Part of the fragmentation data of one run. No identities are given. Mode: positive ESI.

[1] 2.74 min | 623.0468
BEGIN PEAKS
289.9426:5
331.9546:7
351.9615:6
393.9717:21
395.9667:5
413.9769:15
415.9737:14
455.9867:18
457.9830:5
475.9926:19
477.9898:40
540.0059:100
541.0071:12
558.0151:32
559.0182:5
END PEAKS

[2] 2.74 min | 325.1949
BEGIN PEAKS
70.0658:33
83.0597:6
84.0815:7
91.0524:7
94.0406:6
110.0744:5
111.0797:5
112.0881:13
113.0713:7
120.0825:4
137.0600:100
138.0644:10
147.0682:5
151.0776:6
168.0418:4
176.9440:5
236.1288:9
291.1322:7
END PEAKS

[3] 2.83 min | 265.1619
BEGIN PEAKS
84.0801:6
86.0964:4
91.0534:5
93.0700:4
98.0242:3
103.0552:28
104.0513:5
120.0811:100
121.0834:10
123.0433:9
124.0456:5
151.0877:3
163.0924:3
166.1049:3
215.0866:3
END PEAKS

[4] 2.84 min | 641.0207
BEGIN PEAKS
143.0719:76
221.1072:43
244.1312:51
432.9817:39
602.0230:100
622.0412:43
637.8301:49
641.0142:57
END PEAKS

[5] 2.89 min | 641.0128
BEGIN PEAKS
87.0402:32
116.0706:46
143.0713:100
221.0969:33
372.9775:36
602.0249:94
603.0247:34
641.0044:59
END PEAKS

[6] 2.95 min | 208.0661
BEGIN PEAKS
84.9590:7
89.0383:30
91.0547:5
92.0506:19
105.0448:4
106.0659:8
116.0492:67
117.0557:5
133.0518:3
134.0597:21
144.0450:91
145.0479:5
148.0397:7
158.9726:3
162.0553:100
163.0553:3
END PEAKS

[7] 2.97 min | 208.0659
BEGIN PEAKS
65.0380:5
84.9592:4
89.0392:26
91.0548:4
92.0498:16
106.0646:6
107.0507:7
116.0501:100
117.0562:12
120.0448:2
133.0531:4
134.0604:37
135.0646:5
144.0453:57
145.0475:6
148.0397:9
162.0555:90
163.0571:5
END PEAKS

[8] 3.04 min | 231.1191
BEGIN PEAKS
84.9594:12
103.0568:8
110.0722:9
115.0549:13
116.0577:10
117.0547:7
129.0711:8
130.0659:33
131.0699:8
143.0735:100
144.0771:38
154.0647:19
156.0790:19
157.0890:13
158.0967:59
159.1004:9
167.0762:14
168.0808:45
END PEAKS

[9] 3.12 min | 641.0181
BEGIN PEAKS
337.5013:35
540.0107:47
602.0190:100
639.2720:28
END PEAKS

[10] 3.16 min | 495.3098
BEGIN PEAKS
84.0832:13
100.0769:30
112.1126:24
129.1375:14
155.1177:53
156.1202:11
171.1463:14
213.0910:14
225.0905:33
229.2033:15
253.0839:14
271.0924:12
350.1743:22
421.2121:58
452.2524:26
466.2692:100
467.2743:32
478.2732:42
END PEAKS

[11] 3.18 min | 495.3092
BEGIN PEAKS
84.0816:17
100.0765:33
112.1128:48
129.1385:16
155.1188:53
213.0920:15
225.0918:38
229.2038:13
253.0876:19
271.0969:17
350.1760:25
421.2127:60
422.2163:17
452.2530:36
466.2709:100
467.2724:34
478.2704:62
479.2742:18
END PEAKS

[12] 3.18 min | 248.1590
BEGIN PEAKS
84.0807:12
91.0546:10
103.0556:4
104.0620:4
107.0495:16
112.1126:31
113.0730:7
119.0494:11
120.0575:7
131.0520:6
155.1183:37
181.0647:4
182.0697:4
197.1008:5
210.0688:8
212.1766:7
225.0916:100
226.0948:11
END PEAKS

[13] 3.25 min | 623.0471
BEGIN PEAKS
331.9533:9
351.9591:6
393.9696:16
413.9788:9
415.9742:11
455.9886:15
475.9920:17
477.9899:38
540.0074:100
541.0046:10
558.0172:22
559.0206:5
END PEAKS

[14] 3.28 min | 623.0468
BEGIN PEAKS
291.9395:5
331.9537:8
351.9626:5
353.9556:5
393.9729:12
413.9745:11
415.9708:12
455.9877:18
457.9851:7
475.9917:18
477.9884:35
478.9971:5
540.0059:100
541.0051:11
558.0158:34
END PEAKS

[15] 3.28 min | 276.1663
BEGIN PEAKS
92.0492:41
108.0453:49
114.1025:22
120.0836:9
122.0717:14
124.0874:100
131.1322:19
156.0125:50
186.0328:52
202.0842:8
204.0446:61
213.1145:22
236.0754:8
237.0909:13
263.0699:37
264.0700:11
265.0842:43
266.0888:13
END PEAKS

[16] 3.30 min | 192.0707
BEGIN PEAKS
77.0385:3
91.0553:10
104.0491:5
105.0729:3
107.0492:5
117.0583:7
118.0656:3
119.0496:2
128.0499:100
129.0495:17
132.0433:29
146.0609:53
147.0627:7
END PEAKS

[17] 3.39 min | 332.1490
BEGIN PEAKS
86.0972:20
128.1053:7
173.1297:9
189.0477:14
191.0627:19
202.0647:8
203.0629:50
204.0695:36
205.0766:43
218.0842:17
231.0583:46
231.0940:25
232.0569:9
245.1093:100
246.1136:14
268.1429:9
288.1504:23
314.1312:18
END PEAKS

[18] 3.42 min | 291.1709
BEGIN PEAKS
72.0817:23
98.0615:42
107.0491:10
114.1039:53
131.1301:100
157.1084:77
201.0561:16
207.0804:13
234.0686:9
235.0760:20
253.0852:13
263.0709:43
264.0744:8
267.1008:27
268.1049:8
277.0855:33
278.0580:81
279.0594:19
END PEAKS

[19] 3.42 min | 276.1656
BEGIN PEAKS
72.0817:9
98.0607:19
114.1029:24
115.0864:9
120.0815:48
131.1295:56
157.1092:34
171.0467:10
207.0818:8
219.0826:18
235.0765:21
237.0913:14
247.0752:19
248.0827:7
263.0711:56
264.0749:17
265.0871:100
266.0885:20
END PEAKS

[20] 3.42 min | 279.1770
BEGIN PEAKS
93.0717:6
103.0543:25
104.0590:5
114.1026:6
120.0814:100
121.0852:9
178.0799:6
191.0791:8
207.0787:12
208.0855:11
219.0772:8
220.0834:9
235.0773:6
236.0774:6
237.0915:6
247.0752:6
263.0716:5
265.0828:6
END PEAKS

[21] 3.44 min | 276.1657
BEGIN PEAKS
72.0810:19
97.0764:10
98.0598:28
103.0556:9
114.1026:30
120.0811:100
131.1294:65
157.1097:44
171.0474:11
219.0817:19
235.0751:26
237.0913:19
247.0759:26
248.0802:10
263.0702:82
264.0737:14
265.0859:87
266.0892:21
END PEAKS

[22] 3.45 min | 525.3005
BEGIN PEAKS
72.0585:18
119.0497:23
120.0816:23
136.0780:29
161.0648:18
183.1492:25
199.0706:19
203.1019:100
213.1602:37
277.2060:26
345.1955:20
442.2766:20
END PEAKS

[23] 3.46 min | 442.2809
BEGIN PEAKS
72.0823:4
107.0495:16
149.0595:4
205.1347:18
206.1187:100
207.1217:12
220.1342:7
221.1360:2
223.1443:3
276.2066:9
277.1910:12
278.1951:3
294.2185:8
425.2473:7
426.2468:2
440.1832:3
END PEAKS

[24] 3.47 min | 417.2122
BEGIN PEAKS
72.0812:14
116.0716:5
123.0447:68
124.0489:6
129.1019:4
136.0781:5
137.0589:6
165.0546:34
166.0579:4
194.0925:3
195.1128:4
215.9052:4
223.1075:4
236.1291:100
237.1317:14
240.1406:3
253.1553:66
254.1563:7
END PEAKS

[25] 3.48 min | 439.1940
BEGIN PEAKS
72.0816:9
107.0497:14
112.1130:3
149.0607:7
205.1339:17
206.1184:100
207.1211:7
220.1350:7
223.1452:4
276.2064:8
277.1924:9
294.2176:7
425.2428:5
END PEAKS

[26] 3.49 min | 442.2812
BEGIN PEAKS
72.0815:9
107.0499:21
149.0603:7
205.1344:19
206.1185:100
207.1225:15
220.1341:6
223.1453:3
276.2081:6
277.1917:9
278.1953:3
294.2162:5
425.2428:4
END PEAKS

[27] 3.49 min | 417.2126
BEGIN PEAKS
84.0431:4
123.0444:48
124.0489:7
133.0832:4
137.0611:3
138.0632:3
156.0826:3
165.0565:22
166.0585:3
200.1476:3
236.1286:100
237.1318:9
253.1549:31
254.0709:3
254.1578:3
END PEAKS

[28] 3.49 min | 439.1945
BEGIN PEAKS
72.0822:10
107.0498:20
149.0599:4
205.1341:21
206.1187:100
207.1216:7
220.1348:7
223.1434:2
276.2075:10
277.1924:13
294.2188:7
425.2438:7
END PEAKS

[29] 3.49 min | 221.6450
BEGIN PEAKS
72.0805:11
84.9617:11
107.0494:100
108.0543:9
110.0604:6
152.9448:9
177.0443:7
206.1195:37
END PEAKS

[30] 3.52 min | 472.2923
BEGIN PEAKS
72.0810:21
100.0747:6
137.0606:24
201.1238:7
205.1380:9
206.1176:100
207.1241:17
220.1317:11
223.1454:7
235.1434:20
236.1288:91
237.1324:11
250.1517:9
277.1888:18
278.1939:7
306.2222:9
307.2021:10
324.2293:14
END PEAKS

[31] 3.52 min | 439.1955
BEGIN PEAKS
72.0812:16
86.0975:8
107.0489:17
120.0833:5
149.0620:13
187.0421:6
205.1347:18
206.1186:100
207.1244:9
215.1391:5
220.1292:16
223.1454:11
225.1320:5
276.2072:5
277.1933:17
294.2183:8
334.1562:5
425.2425:14
END PEAKS

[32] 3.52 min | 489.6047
BEGIN PEAKS
74.0607:7
143.0849:6
143.1184:7
159.1137:37
187.1076:26
188.0707:19
188.1080:7
201.1248:8
205.0177:8
205.0996:28
206.0985:7
245.0986:11
245.1247:6
260.1497:9
288.1377:16
306.1438:100
387.2041:6
474.2371:6
END PEAKS

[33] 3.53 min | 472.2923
BEGIN PEAKS
72.0811:8
107.0493:12
137.0597:30
179.0706:7
205.1340:12
206.1186:100
207.1218:14
235.1452:11
236.1279:70
237.1327:11
250.1453:9
276.2086:8
277.1893:12
294.2175:8
306.2132:9
307.2047:17
324.2303:7
455.2555:8
END PEAKS

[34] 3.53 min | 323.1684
BEGIN PEAKS
80.0509:3
84.9613:3
96.0821:4
118.0648:4
121.0684:3
122.0628:8
124.0777:39
125.0793:5
136.0770:79
137.0782:7
138.0912:3
140.0736:3
164.0707:100
165.0758:5
172.0796:3
182.0812:7
223.0316:6
223.9891:4
END PEAKS

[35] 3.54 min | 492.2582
BEGIN PEAKS
86.0991:26
110.0723:16
113.0769:16
129.0674:17
136.0748:19
146.0609:16
159.1124:100
180.1048:18
182.0832:27
187.1069:39
188.0725:91
201.1257:16
205.0971:73
214.0892:17
306.1464:35
307.1480:24
378.9841:14
408.1397:20
END PEAKS

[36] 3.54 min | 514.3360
BEGIN PEAKS
70.0656:15
86.0963:21
87.1009:4
116.0693:4
129.0996:4
136.0779:7
137.0780:3
143.1187:4
187.1080:100
187.1452:6
188.1131:14
197.1271:26
198.1330:4
211.1453:5
215.1392:5
216.1409:5
300.1930:10
310.2254:4
END PEAKS

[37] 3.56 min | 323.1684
BEGIN PEAKS
81.0578:3
84.0824:3
96.0813:16
107.0512:3
108.0430:3
124.0763:22
125.0805:3
136.0766:100
137.0791:13
145.0177:3
164.0718:93
165.0749:14
182.0831:7
187.0092:3
205.0184:5
215.1313:3
223.0279:3
241.0396:9
END PEAKS

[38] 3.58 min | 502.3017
BEGIN PEAKS
70.0645:24
72.0811:19
112.1148:10
120.0793:13
137.0607:28
179.0719:9
206.1145:20
235.1454:11
236.1286:100
237.1320:20
250.1435:8
277.1905:10
306.2173:9
307.2011:11
308.2038:8
324.2285:15
485.2682:11
502.2964:34
END PEAKS

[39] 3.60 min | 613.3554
BEGIN PEAKS
99.0830:61
201.1227:79
228.1348:81
234.0889:61
246.1200:100
294.1295:83
307.1251:65
364.8076:66
366.0716:100
425.0631:63
END PEAKS

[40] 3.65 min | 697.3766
BEGIN PEAKS
314.8540:91
353.2014:100
END PEAKS

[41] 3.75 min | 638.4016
BEGIN PEAKS
70.0640:8
183.1481:12
185.1300:4
186.1248:19
197.1339:5
211.1469:13
213.1265:8
214.1181:20
215.1393:100
216.1410:13
294.1501:7
307.2013:4
311.1753:21
325.1884:4
407.2707:4
425.2763:22
426.2806:7
602.0181:6
END PEAKS

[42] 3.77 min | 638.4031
BEGIN PEAKS
70.0677:5
169.0972:4
183.1520:17
186.1233:25
187.1281:4
211.1433:11
214.1189:22
215.1392:100
216.1432:15
247.1338:5
263.1379:6
310.2119:4
311.1685:7
328.2193:6
425.2773:25
597.9595:4
602.0275:4
622.0392:4
END PEAKS

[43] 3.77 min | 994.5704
BEGIN PEAKS
241.0662:4
671.3273:7
732.4342:4
768.3762:100
769.3768:30
770.3831:4
776.8362:4
928.1450:5
END PEAKS

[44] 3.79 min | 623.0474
BEGIN PEAKS
331.9552:8
393.9719:22
413.9761:14
415.9722:11
455.9872:17
475.9932:21
477.9900:38
478.9904:6
540.0062:100
541.0062:11
558.0170:30
559.0197:5
END PEAKS

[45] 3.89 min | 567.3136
BEGIN PEAKS
132.1051:17
156.0728:23
237.1230:17
303.1599:27
339.1661:100
340.1671:20
347.7151:15
356.1925:16
452.2520:63
453.8751:18
466.4668:17
468.2389:17
500.6747:22
564.2909:70
565.2867:38
END PEAKS

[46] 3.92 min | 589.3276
BEGIN PEAKS
126.0938:29
147.1175:26
180.1031:100
183.1519:24
184.9757:23
229.1602:38
244.2168:22
303.1715:34
341.2273:36
393.2082:27
445.2639:35
462.8788:22
499.6741:32
570.2294:22
586.0434:22
586.3007:62
586.7979:26
587.3016:40
END PEAKS

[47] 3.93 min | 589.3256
BEGIN PEAKS
133.0860:29
180.1024:59
203.1100:33
228.1379:33
229.1157:24
231.0951:33
276.1352:26
303.1631:29
464.1480:42
499.0245:29
586.2264:44
586.3113:34
586.7964:100
587.2120:25
587.3077:44
END PEAKS

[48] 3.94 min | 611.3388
BEGIN PEAKS
133.0841:45
180.1039:30
280.1879:22
303.0906:100
303.1705:64
304.0879:21
307.1405:25
431.1324:24
449.8668:32
459.2599:18
472.2717:18
509.9932:19
529.2990:27
540.6702:18
593.7960:23
608.3284:48
608.8214:19
609.3239:31
END PEAKS

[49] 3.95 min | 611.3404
BEGIN PEAKS
229.1544:38
301.1559:24
303.0858:100
303.1324:32
303.1688:96
303.2322:24
422.4342:19
509.8572:20
529.3021:30
536.5807:26
560.2099:21
608.3202:87
608.8236:91
609.3188:71
609.8239:34
END PEAKS

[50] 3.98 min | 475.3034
BEGIN PEAKS
70.0654:30
71.0682:4
72.0817:19
84.0810:4
116.0705:4
120.0814:59
166.0810:3
180.1028:5
183.1504:3
219.1513:7
220.1549:3
229.1551:100
230.1597:14
231.1634:3
245.1308:4
290.0984:5
307.1261:6
341.1402:4
END PEAKS

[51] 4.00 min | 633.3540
BEGIN PEAKS
86.0965:36
87.0445:33
89.0620:46
133.0850:55
147.0778:30
164.0727:30
201.0840:25
301.1276:32
325.1342:28
349.8494:27
352.1294:25
358.9440:41
369.0956:41
530.0191:34
630.3224:100
630.8247:45
631.1766:31
631.3293:87
END PEAKS

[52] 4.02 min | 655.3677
BEGIN PEAKS
133.0873:49
215.1401:65
245.1379:25
303.1657:37
344.2036:42
530.3879:29
542.2135:28
574.8438:29
597.3815:26
622.0224:32
652.2507:27
652.3433:59
652.8461:100
653.2574:31
653.3395:41
653.3951:27
END PEAKS

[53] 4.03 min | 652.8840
BEGIN PEAKS
133.0877:98
177.1075:69
304.8322:57
342.1834:65
369.1801:59
435.1758:55
461.1521:57
518.2602:100
544.2163:54
548.5759:64
555.2673:67
567.3198:66
593.2117:58
597.3317:67
633.3750:64
636.3067:58
END PEAKS

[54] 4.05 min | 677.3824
BEGIN PEAKS
133.0864:36
580.7822:25
615.2167:24
619.2331:24
622.6879:32
674.2451:32
674.3591:100
674.8571:82
675.2127:29
675.3455:53
END PEAKS

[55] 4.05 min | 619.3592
BEGIN PEAKS
125.9940:4
287.9520:4
289.9442:3
331.9561:5
351.9626:6
353.9554:6
393.9722:16
395.9624:4
413.9773:10
415.9703:8
455.9877:16
457.9863:4
475.9956:19
477.9898:31
540.0064:100
541.0062:9
558.0159:33
602.0204:4
END PEAKS

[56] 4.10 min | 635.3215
BEGIN PEAKS
166.0999:2
203.0855:2
209.0875:2
229.1565:4
319.1001:2
343.1669:100
344.1695:22
345.1788:8
357.1736:5
369.0957:3
425.1926:2
450.2266:3
466.2340:4
467.2406:3
508.2153:5
510.2212:10
511.2315:7
622.0242:4
END PEAKS

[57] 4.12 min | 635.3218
BEGIN PEAKS
159.0924:2
180.1026:2
231.1038:2
303.1718:2
343.1653:100
344.1692:21
466.2359:5
467.2356:6
468.2526:2
510.2235:7
511.2298:6
END PEAKS

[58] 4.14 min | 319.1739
BEGIN PEAKS
81.0674:7
93.0717:7
106.0658:11
107.0691:7
120.0813:7
123.0458:9
124.0802:9
125.0825:10
131.0030:6
134.0610:30
135.0671:11
148.0773:100
149.0806:15
166.0866:33
167.0912:7
176.0711:20
194.0805:11
195.0871:10
END PEAKS

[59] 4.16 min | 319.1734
BEGIN PEAKS
106.0652:23
107.0709:9
120.0814:5
122.0617:4
123.0463:4
124.0482:4
124.0761:6
132.0796:4
134.0608:38
135.0657:6
136.0773:7
148.0765:100
149.0832:12
150.0821:4
166.0874:32
167.0848:5
176.0711:12
194.0812:25
END PEAKS

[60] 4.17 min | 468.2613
BEGIN PEAKS
116.0711:3
124.0774:3
156.0799:4
180.1022:6
211.1253:3
212.1264:4
225.1386:6
270.1352:4
285.1581:19
286.1605:4
301.1668:2
343.1620:21
344.1736:100
345.1321:3
345.1776:20
346.1878:4
347.1761:10
447.0992:2
END PEAKS

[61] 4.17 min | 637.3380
BEGIN PEAKS
72.0834:3
120.0796:4
129.1034:3
183.1496:3
229.1560:4
263.1404:4
303.1694:4
343.1652:100
344.1730:77
345.1742:15
469.2534:10
470.2572:4
510.2240:3
511.2362:6
512.2374:10
513.2419:7
622.2497:3
635.3085:10
END PEAKS

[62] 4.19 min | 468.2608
BEGIN PEAKS
110.0716:7
112.0412:3
123.0834:4
124.0773:7
180.1026:11
262.9239:4
285.1156:3
285.1609:33
301.1760:4
343.1605:10
344.1053:4
344.1738:100
345.1751:17
345.2216:4
346.2032:3
347.1794:5
409.1628:4
448.0896:4
END PEAKS

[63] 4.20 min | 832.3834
BEGIN PEAKS
180.1013:66
181.1054:8
211.0955:8
260.1599:6
303.1701:100
304.1693:15
403.1000:6
529.1802:9
530.1977:5
545.2188:5
622.0280:9
691.4235:5
692.9061:5
END PEAKS

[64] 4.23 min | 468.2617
BEGIN PEAKS
86.0967:10
110.0696:6
120.0819:7
124.0763:8
125.0796:5
126.0917:6
156.0773:13
166.0854:20
180.1033:11
225.1353:7
271.1432:7
272.1484:6
285.1603:47
286.1602:6
343.1656:25
344.1723:100
345.1787:84
346.1847:13
END PEAKS

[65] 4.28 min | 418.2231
BEGIN PEAKS
72.0803:3
107.0497:4
120.0806:4
125.0801:4
132.0805:5
133.0992:3
136.0173:2
143.0733:2
174.0560:5
180.1001:5
235.1239:11
249.1402:10
250.1443:3
262.9004:2
279.1198:3
294.1372:100
295.1403:26
296.1519:5
END PEAKS

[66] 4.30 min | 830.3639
BEGIN PEAKS
180.1032:60
181.1075:20
229.1512:5
303.1718:100
304.1732:21
305.1875:10
403.0975:10
447.0959:5
528.1789:33
529.1968:6
END PEAKS

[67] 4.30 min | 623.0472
BEGIN PEAKS
289.9443:7
331.9557:7
351.9623:8
353.9570:5
393.9695:15
413.9775:10
415.9737:12
455.9871:15
457.9874:5
466.2341:9
475.9953:23
477.9894:32
478.9894:6
540.0076:100
541.0124:11
558.0173:29
END PEAKS

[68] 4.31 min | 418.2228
BEGIN PEAKS
121.0868:6
124.0732:9
137.1107:5
180.1021:19
234.1178:5
235.1228:8
249.1398:6
252.0598:5
277.1267:5
279.1096:5
294.1370:100
295.1448:28
296.1456:9
416.3112:5
END PEAKS

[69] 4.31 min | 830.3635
BEGIN PEAKS
180.1019:64
181.1053:13
303.1701:100
304.1732:16
305.1865:10
403.0958:10
433.0885:4
528.1826:18
529.1754:5
622.0325:5
669.0476:4
693.2796:4
END PEAKS

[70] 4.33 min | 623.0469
BEGIN PEAKS
291.9405:5
331.9568:9
351.9603:6
393.9706:16
413.9772:12
415.9739:11
455.9867:17
457.9817:6
466.2338:4
467.2427:6
468.2462:5
475.9941:18
477.9898:37
540.0062:100
541.0109:9
558.0178:29
END PEAKS

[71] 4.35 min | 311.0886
BEGIN PEAKS
65.0398:9
80.0508:3
89.0729:3
92.0499:41
108.0450:87
110.0612:4
124.0501:3
125.0585:3
127.0515:9
139.0469:3
141.0531:9
154.0610:17
155.0699:7
156.0117:32
156.0770:100
157.0807:12
173.0584:15
245.1022:8
END PEAKS

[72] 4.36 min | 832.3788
BEGIN PEAKS
168.1025:6
180.1038:71
181.1068:11
303.1705:100
304.1776:15
305.1859:23
306.1846:6
389.2665:5
403.0948:14
404.0879:8
467.2353:6
500.7140:6
528.1797:33
529.1827:15
531.1982:9
622.0257:8
790.0814:5
END PEAKS

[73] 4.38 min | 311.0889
BEGIN PEAKS
92.0498:33
108.0451:54
109.0494:3
110.0593:5
126.0658:4
127.0501:7
141.0533:3
154.0609:15
155.0680:7
156.0117:25
156.0775:100
157.0484:4
157.0802:4
173.0589:11
218.0232:6
229.0754:4
230.0777:5
245.1057:3
END PEAKS

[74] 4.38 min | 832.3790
BEGIN PEAKS
180.1029:65
181.1057:6
303.1713:100
304.1752:18
305.1848:11
391.0937:2
403.0956:7
404.0939:4
528.1804:20
530.1967:12
531.2000:5
END PEAKS

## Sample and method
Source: Homo sapiens
Instrument: maXis
Study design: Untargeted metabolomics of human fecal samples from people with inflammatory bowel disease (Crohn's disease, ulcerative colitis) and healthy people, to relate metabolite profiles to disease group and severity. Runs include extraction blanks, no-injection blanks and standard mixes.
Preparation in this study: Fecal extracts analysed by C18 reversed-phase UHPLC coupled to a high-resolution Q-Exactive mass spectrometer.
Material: feces
Clinical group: Crohn's disease
Study: IBD Severity Part 2 Human Samples
